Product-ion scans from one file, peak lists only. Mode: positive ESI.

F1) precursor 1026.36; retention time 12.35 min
{689.391, 0.153},
{738.525, 0.147},
{775.214, 0.142},
{802.434, 0.202},
{804.457, 0.751},
{846.373, 0.208},
{854.224, 0.137},
{863.407, 0.286},
{864.731, 0.337},
{917.472, 0.167},
{935.461, 0.801},
{966.888, 0.213},
{984.890, 0.171},
{990.483, 0.278},
{1007.311, 0.599},
{1008.420, 0.761},
{1009.461, 1.000},
{1016.461, 0.136}

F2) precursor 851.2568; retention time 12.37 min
{347.190, 0.145},
{365.265, 0.067},
{467.223, 0.053},
{509.332, 0.415},
{510.361, 0.069},
{527.221, 0.510},
{528.242, 0.072},
{629.265, 0.075},
{671.259, 0.525},
{672.291, 0.106},
{689.242, 1.000},
{690.324, 0.207},
{731.307, 0.076},
{791.244, 0.717},
{792.260, 0.186},
{832.559, 0.029},
{833.371, 0.122},
{834.371, 0.031}

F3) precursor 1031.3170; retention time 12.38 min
{463.438, 0.132},
{527.213, 0.823},
{594.304, 0.100},
{705.433, 0.133},
{707.594, 0.335},
{786.673, 0.247},
{800.595, 0.145},
{850.392, 0.123},
{867.237, 0.117},
{868.305, 0.537},
{869.349, 0.147},
{917.595, 0.147},
{931.625, 0.099},
{970.284, 1.000},
{971.246, 0.384},
{997.994, 0.114},
{1012.383, 0.299},
{1013.363, 0.178}

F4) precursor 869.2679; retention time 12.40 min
{585.293, 0.299},
{640.433, 0.340},
{642.281, 0.993},
{643.384, 0.441},
{644.431, 0.292},
{684.307, 0.436},
{685.339, 0.372},
{686.542, 0.288},
{705.267, 0.550},
{773.326, 0.793},
{774.398, 0.479},
{807.295, 0.532},
{808.389, 0.242},
{847.519, 0.993},
{848.508, 0.894},
{849.415, 1.000},
{850.451, 0.341},
{865.758, 0.271}

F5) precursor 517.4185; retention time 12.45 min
{345.399, 0.516},
{354.196, 0.241},
{355.230, 0.174},
{365.101, 0.156},
{385.371, 0.141},
{426.154, 0.263},
{427.064, 0.206},
{435.365, 0.363},
{436.658, 0.119},
{473.352, 0.193},
{481.263, 0.182},
{487.543, 0.132},
{498.326, 0.834},
{499.290, 1.000},
{500.297, 0.509},
{507.482, 0.463},
{508.305, 0.229},
{508.951, 0.142}

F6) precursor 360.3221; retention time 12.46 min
{161.978, 0.074},
{163.175, 0.055},
{180.153, 0.502},
{213.227, 0.083},
{229.211, 0.063},
{244.195, 0.101},
{245.265, 0.140},
{269.113, 0.056},
{290.919, 0.060},
{300.166, 0.072},
{325.189, 1.000},
{338.751, 0.099},
{341.394, 0.560},
{342.194, 0.413},
{343.247, 0.155},
{350.292, 0.131},
{350.936, 0.073},
{353.750, 0.075}

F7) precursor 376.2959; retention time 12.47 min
{214.167, 0.172},
{228.211, 0.146},
{229.266, 0.123},
{246.247, 0.176},
{256.311, 0.165},
{260.145, 0.131},
{261.291, 0.351},
{262.235, 0.137},
{285.230, 0.197},
{314.210, 0.299},
{315.266, 0.320},
{331.207, 0.231},
{332.333, 0.156},
{340.287, 0.210},
{345.307, 0.152},
{357.259, 0.954},
{358.181, 1.000},
{359.282, 0.721}

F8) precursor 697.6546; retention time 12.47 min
{360.357, 0.254},
{525.143, 0.281},
{526.045, 0.173},
{527.178, 1.000},
{528.245, 0.186},
{638.585, 0.338},
{644.054, 0.434},
{647.839, 0.189},
{653.559, 0.360},
{654.380, 0.156},
{677.052, 0.408},
{678.279, 0.770},
{679.278, 0.563},
{680.432, 0.799},
{682.283, 0.218},
{683.107, 0.287},
{686.190, 0.637},
{687.127, 0.380}

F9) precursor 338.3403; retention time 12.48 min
{123.146, 0.030},
{135.102, 0.057},
{163.166, 0.056},
{170.174, 0.026},
{184.218, 0.037},
{191.164, 0.050},
{198.147, 0.040},
{219.254, 0.026},
{221.252, 0.026},
{226.191, 0.054},
{233.215, 0.027},
{247.305, 0.032},
{303.375, 0.734},
{304.379, 0.032},
{319.190, 0.079},
{321.375, 1.000},
{322.363, 0.034},
{328.890, 0.025}

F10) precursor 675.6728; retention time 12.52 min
{344.228, 0.210},
{425.358, 0.168},
{434.255, 0.232},
{506.421, 0.215},
{514.208, 0.193},
{515.401, 0.427},
{545.275, 0.160},
{556.172, 0.157},
{562.319, 0.144},
{587.269, 0.145},
{596.311, 0.302},
{614.558, 0.141},
{632.294, 0.294},
{658.324, 1.000},
{659.318, 0.733},
{660.262, 0.250},
{667.554, 0.168},
{668.420, 0.214}

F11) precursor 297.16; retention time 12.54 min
{162.067, 0.243},
{164.090, 0.345},
{166.194, 0.090},
{197.228, 0.093},
{208.251, 0.277},
{226.219, 0.359},
{236.234, 0.117},
{250.244, 0.108},
{251.208, 0.202},
{252.176, 0.141},
{253.270, 0.122},
{260.175, 0.099},
{261.221, 0.231},
{266.262, 0.133},
{278.170, 0.784},
{279.198, 1.000},
{280.192, 0.436},
{281.197, 0.092}

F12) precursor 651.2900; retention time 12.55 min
{308.271, 0.118},
{487.049, 0.125},
{488.294, 0.253},
{531.446, 0.144},
{535.511, 0.117},
{537.293, 0.127},
{570.159, 0.118},
{578.294, 0.126},
{589.555, 0.144},
{592.318, 0.125},
{606.456, 0.233},
{607.389, 0.163},
{614.308, 0.301},
{632.285, 1.000},
{633.310, 0.512},
{634.279, 0.170},
{641.061, 0.358},
{641.778, 0.185}

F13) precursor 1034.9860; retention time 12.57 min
{657.424, 0.250},
{685.215, 0.307},
{689.458, 0.188},
{789.982, 0.223},
{810.054, 0.212},
{874.524, 0.251},
{877.624, 0.186},
{915.405, 0.245},
{916.772, 0.219},
{934.790, 0.168},
{958.164, 0.176},
{992.240, 0.357},
{996.840, 0.194},
{998.392, 0.231},
{1002.489, 0.211},
{1017.933, 1.000},
{1018.685, 0.507},
{1019.413, 0.629}

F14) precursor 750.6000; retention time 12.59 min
{408.082, 0.248},
{504.479, 0.224},
{527.279, 0.198},
{534.465, 0.415},
{543.202, 0.186},
{551.595, 0.259},
{588.283, 0.205},
{660.375, 0.245},
{689.359, 0.236},
{690.383, 0.188},
{691.415, 0.183},
{693.078, 0.205},
{706.350, 0.184},
{731.471, 0.440},
{732.492, 1.000},
{733.457, 0.657},
{741.193, 0.300},
{742.072, 0.196}

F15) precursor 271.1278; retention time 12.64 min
{164.105, 0.011},
{165.189, 0.064},
{182.099, 1.000},
{183.171, 0.013},
{200.108, 0.648},
{207.136, 0.055},
{210.146, 0.016},
{211.188, 0.051},
{212.167, 0.017},
{213.252, 0.011},
{225.130, 0.077},
{228.273, 0.020},
{252.184, 0.015},
{253.206, 0.112},
{254.258, 0.029},
{255.235, 0.013}

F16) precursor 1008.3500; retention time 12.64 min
{325.041, 0.281},
{486.684, 0.333},
{689.272, 0.223},
{753.233, 0.307},
{754.725, 0.197},
{789.877, 0.214},
{808.504, 0.200},
{875.466, 0.203},
{887.517, 0.192},
{891.700, 0.268},
{945.137, 0.211},
{948.874, 0.194},
{952.581, 0.228},
{977.254, 0.191},
{988.468, 0.791},
{989.391, 0.732},
{990.439, 1.000},
{991.306, 0.312}

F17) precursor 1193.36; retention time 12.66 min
{688.677, 0.110},
{689.343, 0.860},
{850.146, 0.115},
{867.357, 0.139},
{868.311, 0.162},
{1011.744, 0.112},
{1012.377, 0.157},
{1029.347, 0.133},
{1030.295, 0.713},
{1031.256, 0.183},
{1071.950, 0.114},
{1111.231, 0.075},
{1132.336, 1.000},
{1133.369, 0.479},
{1174.376, 0.178},
{1175.188, 0.070},
{1177.855, 0.085},
{1191.802, 0.099}

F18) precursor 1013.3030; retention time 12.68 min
{347.322, 0.068},
{509.216, 0.243},
{527.322, 0.189},
{629.188, 0.070},
{671.248, 0.383},
{672.388, 0.082},
{689.237, 0.585},
{690.315, 0.088},
{791.284, 0.115},
{833.335, 0.455},
{834.416, 0.102},
{851.282, 1.000},
{852.318, 0.200},
{893.323, 0.132},
{953.302, 0.980},
{954.439, 0.228},
{995.408, 0.102},
{996.334, 0.042}

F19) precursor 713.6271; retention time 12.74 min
{370.178, 0.113},
{527.138, 0.419},
{535.265, 0.167},
{550.322, 0.205},
{551.412, 0.104},
{592.207, 0.199},
{622.180, 0.106},
{651.592, 0.096},
{654.328, 0.118},
{655.444, 0.124},
{668.300, 0.165},
{669.434, 0.094},
{676.478, 0.133},
{694.253, 1.000},
{695.353, 0.454},
{696.384, 0.250},
{702.981, 0.185},
{703.892, 0.122}

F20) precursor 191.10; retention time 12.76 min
{112.056, 0.042},
{112.963, 0.066},
{120.071, 0.060},
{122.964, 0.123},
{126.114, 0.070},
{128.171, 0.091},
{134.169, 0.023},
{144.040, 0.467},
{145.175, 0.108},
{148.985, 0.025},
{150.027, 0.297},
{154.141, 0.022},
{166.872, 0.032},
{171.028, 0.033},
{172.174, 0.382},
{173.117, 1.000},
{174.162, 0.159},
{182.134, 0.035}

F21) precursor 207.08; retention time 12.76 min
{106.104, 0.052},
{112.142, 0.023},
{124.005, 0.023},
{131.159, 0.050},
{145.175, 0.025},
{147.153, 0.045},
{149.121, 0.033},
{160.162, 0.086},
{161.173, 0.036},
{166.149, 0.056},
{171.171, 0.017},
{177.175, 0.015},
{179.139, 0.031},
{182.855, 0.015},
{185.930, 0.012},
{188.135, 0.243},
{189.231, 1.000},
{190.161, 0.153}

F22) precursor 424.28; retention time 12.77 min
{180.206, 0.290},
{237.217, 1.000},
{244.120, 0.129},
{245.208, 0.155},
{265.127, 0.273},
{266.189, 0.441},
{282.281, 0.176},
{310.199, 0.207},
{365.195, 0.514},
{366.262, 0.096},
{378.357, 0.103},
{387.147, 0.112},
{405.219, 0.431},
{406.241, 0.519},
{407.245, 0.305},
{414.160, 0.096},
{415.085, 0.326},
{415.779, 0.109}

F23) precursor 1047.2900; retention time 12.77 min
{464.402, 0.198},
{708.533, 0.440},
{723.505, 0.187},
{800.845, 0.274},
{801.528, 0.504},
{802.637, 0.373},
{932.698, 0.387},
{944.662, 0.190},
{980.184, 0.214},
{984.036, 0.182},
{1007.035, 0.208},
{1007.826, 0.199},
{1010.157, 0.180},
{1015.036, 0.239},
{1028.736, 1.000},
{1029.567, 0.567},
{1037.435, 0.492},
{1038.118, 0.231}

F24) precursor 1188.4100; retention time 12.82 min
{761.561, 0.230},
{845.423, 0.295},
{1074.029, 0.480},
{1085.700, 0.235},
{1087.658, 0.241},
{1113.101, 0.249},
{1114.442, 0.299},
{1125.762, 0.448},
{1137.471, 0.241},
{1150.370, 0.292},
{1152.188, 0.234},
{1157.625, 0.801},
{1166.819, 0.515},
{1168.924, 0.690},
{1169.860, 0.899},
{1170.838, 0.338},
{1176.632, 0.329},
{1186.668, 1.000}

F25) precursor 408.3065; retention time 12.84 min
{162.097, 0.180},
{180.103, 1.000},
{221.267, 0.414},
{228.278, 0.190},
{249.174, 0.212},
{250.254, 0.680},
{266.219, 0.551},
{294.228, 0.316},
{324.357, 0.148},
{362.403, 0.425},
{363.300, 0.123},
{372.295, 0.145},
{389.305, 0.692},
{390.278, 0.745},
{391.258, 0.281},
{398.205, 0.204},
{398.994, 0.287},
{399.742, 0.167}

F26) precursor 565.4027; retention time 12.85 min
{402.226, 0.227},
{417.300, 0.130},
{433.313, 0.152},
{434.509, 0.129},
{444.263, 0.141},
{445.197, 0.187},
{448.154, 0.144},
{451.348, 0.192},
{505.308, 0.134},
{518.489, 0.140},
{520.333, 0.249},
{528.407, 0.269},
{534.225, 0.186},
{546.249, 1.000},
{547.230, 0.773},
{548.332, 0.404},
{555.299, 0.454},
{556.052, 0.214}

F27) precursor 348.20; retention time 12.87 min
{136.156, 0.180},
{185.102, 0.947},
{227.205, 0.129},
{232.281, 0.166},
{233.268, 0.115},
{257.075, 0.135},
{258.190, 0.098},
{259.183, 0.141},
{287.280, 0.122},
{288.248, 0.140},
{301.230, 0.094},
{302.302, 0.166},
{303.239, 0.154},
{304.221, 0.128},
{329.187, 1.000},
{330.213, 0.983},
{331.252, 0.238},
{339.323, 0.100}

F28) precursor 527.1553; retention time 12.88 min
{305.216, 0.043},
{347.122, 0.418},
{348.105, 0.826},
{349.153, 0.208},
{365.227, 0.579},
{366.183, 1.000},
{367.235, 0.220},
{408.161, 0.091},
{467.469, 0.195},
{468.281, 0.750},
{469.244, 0.179},
{484.380, 0.045},
{510.194, 0.555},
{511.202, 0.310},
{512.213, 0.075},
{519.050, 0.100},
{519.676, 0.054},
{520.443, 0.078}

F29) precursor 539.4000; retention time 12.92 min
{376.256, 0.184},
{377.163, 0.124},
{409.148, 0.150},
{423.299, 0.133},
{424.304, 0.137},
{476.232, 0.131},
{481.354, 0.276},
{482.166, 0.270},
{493.513, 0.122},
{494.306, 0.193},
{495.289, 0.145},
{502.178, 0.145},
{503.286, 0.137},
{520.274, 1.000},
{521.268, 0.775},
{522.290, 0.282},
{529.106, 0.267},
{529.894, 0.337}

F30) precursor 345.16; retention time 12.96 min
{175.085, 0.166},
{228.119, 0.188},
{245.239, 0.106},
{255.205, 0.195},
{256.149, 0.116},
{264.219, 0.266},
{283.191, 0.077},
{284.990, 0.113},
{286.133, 0.088},
{298.270, 0.075},
{299.314, 0.122},
{300.248, 0.102},
{301.330, 0.084},
{309.225, 0.114},
{326.113, 0.453},
{327.217, 1.000},
{328.219, 0.388},
{336.359, 0.485}

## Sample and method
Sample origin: Bacillus
Instrument: LTQ FT
Sample: material: bacterial colony; method: nanoDESI LTQ FT
Title: MS/MS networking guided analysis of molecule and gene cluster families - Figure 1
Repository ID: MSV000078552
